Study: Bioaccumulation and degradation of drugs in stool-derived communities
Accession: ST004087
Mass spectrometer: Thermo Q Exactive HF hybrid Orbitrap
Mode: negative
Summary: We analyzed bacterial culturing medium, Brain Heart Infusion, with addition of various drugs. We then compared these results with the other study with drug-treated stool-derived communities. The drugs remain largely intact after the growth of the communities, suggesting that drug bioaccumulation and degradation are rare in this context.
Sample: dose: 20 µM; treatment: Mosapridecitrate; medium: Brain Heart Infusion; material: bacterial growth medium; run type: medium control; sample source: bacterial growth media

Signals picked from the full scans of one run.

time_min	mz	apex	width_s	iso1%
2.73	383.167	3.2e5	2	-
2.73	470.190	2.9e5	3	-
2.73	557.222	2.0e5	3	-
2.73	408.141	1.8e5	4	-
2.73	165.001	1.7e5	5	-
2.73	132.066	1.4e5	2	-
2.73	273.073	1.3e5	3	-
2.73	334.108	1.3e5	3	-
2.73	422.178	6.8e5	2	-
2.73	331.163	5.9e5	5	-
2.73	330.094	3.6e5	2	-
2.73	514.252	3.0e5	3	-
2.73	660.312	2.8e5	3	63
2.73	426.065	2.1e5	2	-
2.73	448.241	2.1e5	3	-
2.73	117.074	1.8e5	4	-
2.73	470.226	1.7e5	4	-
2.73	494.199	1.7e5	3	-
2.73	404.168	1.7e5	3	-
2.74	543.279	1.4e6	2	21
2.74	413.070	1.4e6	2	13
2.74	317.098	6.9e5	3	-
2.74	371.121	5.8e5	2	-
2.74	188.056	4.0e5	3	-
2.74	336.122	3.7e5	5	-
2.74	478.191	3.4e5	2	-
2.74	241.130	3.2e5	3	-
2.74	410.106	2.7e5	2	-
2.74	352.064	2.3e5	2	-
2.74	323.121	2.1e5	2	-
2.74	262.087	1.9e5	2	-
2.74	386.059	1.8e5	2	-
2.74	295.006	1.7e5	2	-
2.74	355.162	1.4e5	2	-
2.74	383.059	1.4e5	2	-
2.74	273.055	1.4e5	3	-
2.74	261.073	1.4e5	3	-
2.74	405.199	1.3e5	5	-
2.75	308.125	7.5e5	3	-
2.75	560.258	5.1e5	3	-
2.75	357.251	5.0e5	3	-
2.75	374.118	3.4e5	2	-
2.75	476.215	3.3e5	2	-
2.75	359.194	3.0e5	5	-
2.75	296.101	2.9e5	3	-
2.75	267.072	2.5e5	6	-
2.75	541.263	2.4e5	2	-
2.75	191.039	2.1e5	2	-
2.75	113.988	2.0e5	6	-
2.75	566.751	2.0e5	2	-
2.75	351.141	1.9e5	2	-
2.75	314.136	1.9e5	2	-
2.75	213.088	1.9e5	3	-
2.75	204.087	1.7e5	3	-
2.76	210.088	1.3e6	3	8
2.76	209.066	1.1e6	3	-
2.76	685.319	8.1e5	2	73
2.76	341.109	5.2e5	2	-
2.76	324.120	2.7e5	2	-
2.76	657.323	2.7e5	2	-
2.76	361.173	2.2e5	5	-
2.76	261.099	2.2e5	3	-
2.76	216.099	2.0e5	4	-
2.76	128.959	1.8e5	4	-
2.76	355.235	1.7e5	3	-
2.76	197.012	1.6e5	2	-
2.76	746.356	5.9e5	3	38
2.76	444.210	3.4e5	7	-
2.76	506.273	3.1e5	2	-
2.76	275.125	2.8e5	5	-
2.76	420.235	2.5e5	3	-
2.76	343.235	2.0e5	2	-
2.76	632.205	1.9e5	2	-
2.77	210.991	1.5e6	2	-
2.77	284.137	1.1e6	2	-
2.77	166.034	5.2e5	2	-
2.77	270.121	4.6e5	2	-
2.77	251.079	4.1e5	3	-
2.77	430.194	3.9e5	7	-
2.77	224.078	2.6e5	3	-
2.77	716.348	2.6e5	2	-
2.77	645.312	2.3e5	5	-
2.77	307.115	2.2e5	2	-
2.77	473.153	2.1e5	2	-
2.77	583.201	1.9e5	2	-
2.77	366.215	1.8e5	2	-
2.77	521.210	1.4e5	2	-
2.77	325.017	1.3e5	2	-
2.77	459.172	1.3e5	3	-
2.77	503.707	1.3e5	2	-
2.78	224.023	6.8e5	3	-
2.78	500.237	4.0e5	3	-
2.78	691.236	3.3e5	2	-
2.78	385.257	3.1e5	3	-
2.78	452.179	2.5e5	2	-
2.79	229.083	1.2e6	3	12
2.79	428.215	5.2e5	3	15
2.79	320.173	4.8e5	3	-
2.79	338.184	4.5e5	3	-
2.79	263.071	4.4e5	4	-
2.79	572.115	3.8e5	3	-
2.79	444.174	2.0e5	2	-
2.79	421.142	1.9e5	2	-
2.79	421.246	1.7e5	2	-
2.79	294.110	1.6e5	2	-
2.79	75.526	1.4e5	2	-
2.79	201.088	1.5e6	2	-
2.79	517.214	1.4e6	2	21
2.79	504.148	1.0e6	4	28
2.79	387.189	1.0e6	2	-
2.79	188.104	5.0e5	2	-
2.79	513.232	3.5e5	3	-
2.79	216.051	2.7e5	5	-
2.79	353.183	2.5e5	2	-
2.79	343.162	2.1e5	5	-
2.79	379.136	1.4e5	3	-
2.79	101.071	1.4e5	2	-
2.80	499.253	1.2e6	2	26
2.80	431.178	7.0e5	4	-
2.80	72.008	6.5e5	2	-
2.80	191.002	4.4e5	5	-
2.80	287.136	4.1e5	4	-
2.80	549.088	3.7e5	2	-
2.80	369.043	3.3e5	2	-
2.80	447.210	2.6e5	3	-
2.80	105.031	2.5e5	2	-
2.80	327.168	2.4e5	2	-
2.80	303.083	2.4e5	2	-
2.80	278.088	1.7e5	3	-
2.80	172.022	1.5e5	2	-
2.80	381.153	1.5e5	5	-
2.81	292.167	1.5e6	3	16
2.81	373.173	1.5e6	3	12
2.81	392.114	1.3e6	2	-
2.81	253.131	1.1e6	2	-
2.81	290.136	9.9e5	2	-
2.81	429.199	7.0e5	3	-
2.81	180.981	4.8e5	3	-
2.81	210.008	3.7e5	2	-
2.81	295.094	3.6e5	2	-
2.81	406.183	3.5e5	3	-
2.81	180.077	3.5e5	2	-
2.81	182.996	3.3e5	3	-
2.81	445.194	2.9e5	2	-
2.81	325.054	2.1e5	2	-
2.81	435.236	1.9e5	5	-
2.81	332.110	1.8e5	2	-
2.81	488.237	1.7e5	7	-
2.81	403.149	1.2e6	2	-
2.81	191.027	1.1e6	1	-
2.81	389.168	8.1e5	3	-
2.81	586.285	7.9e5	2	-
2.81	246.109	7.4e5	3	-
2.81	546.735	7.4e5	2	61
2.81	238.987	6.3e5	2	-
2.81	297.086	6.3e5	2	-
2.81	604.248	5.6e5	2	-
2.81	399.054	4.9e5	2	-
2.81	95.024	4.5e5	2	-
2.81	191.036	4.5e5	7	-
2.81	529.263	4.1e5	2	-
2.81	262.057	4.0e5	3	-
2.81	132.042	3.1e5	3	-
2.81	502.216	3.1e5	3	-
2.81	365.157	2.9e5	3	-
2.81	658.306	2.8e5	3	-
2.81	264.109	2.3e5	7	-
2.81	300.120	2.3e5	2	-
2.81	474.221	2.2e5	5	-
2.81	390.152	1.9e5	2	-
2.81	207.051	1.5e5	12	-
2.82	138.984	1.4e6	2	-
2.82	147.042	1.3e6	2	-
2.82	87.008	1.2e6	5	-
2.82	293.099	7.5e5	2	-
2.82	146.543	7.1e5	2	-
2.82	195.992	7.1e5	2	-
2.82	145.550	7.0e5	2	-
2.82	88.987	6.3e5	2	-
2.82	383.115	5.9e5	2	-
2.82	279.018	5.8e5	2	-
2.82	85.028	5.6e5	4	-
2.82	201.981	5.3e5	2	-
2.82	405.071	3.8e5	2	-
2.82	345.050	3.1e5	3	-
2.82	357.226	2.8e5	3	-
2.82	335.146	2.7e5	3	-
2.82	404.187	2.6e5	5	-
2.82	397.147	2.4e5	2	-
2.82	261.073	2.1e5	3	-
2.82	391.184	1.8e5	2	-
2.82	237.062	1.7e5	3	-
2.83	220.082	1.3e6	2	-
2.83	417.163	1.2e6	2	18
2.83	183.970	1.1e6	2	-
2.83	374.169	7.2e5	2	-
2.83	315.081	6.7e5	2	-
2.83	629.309	5.5e5	2	-
2.83	253.014	5.3e5	2	-
2.83	331.162	5.1e5	2	-
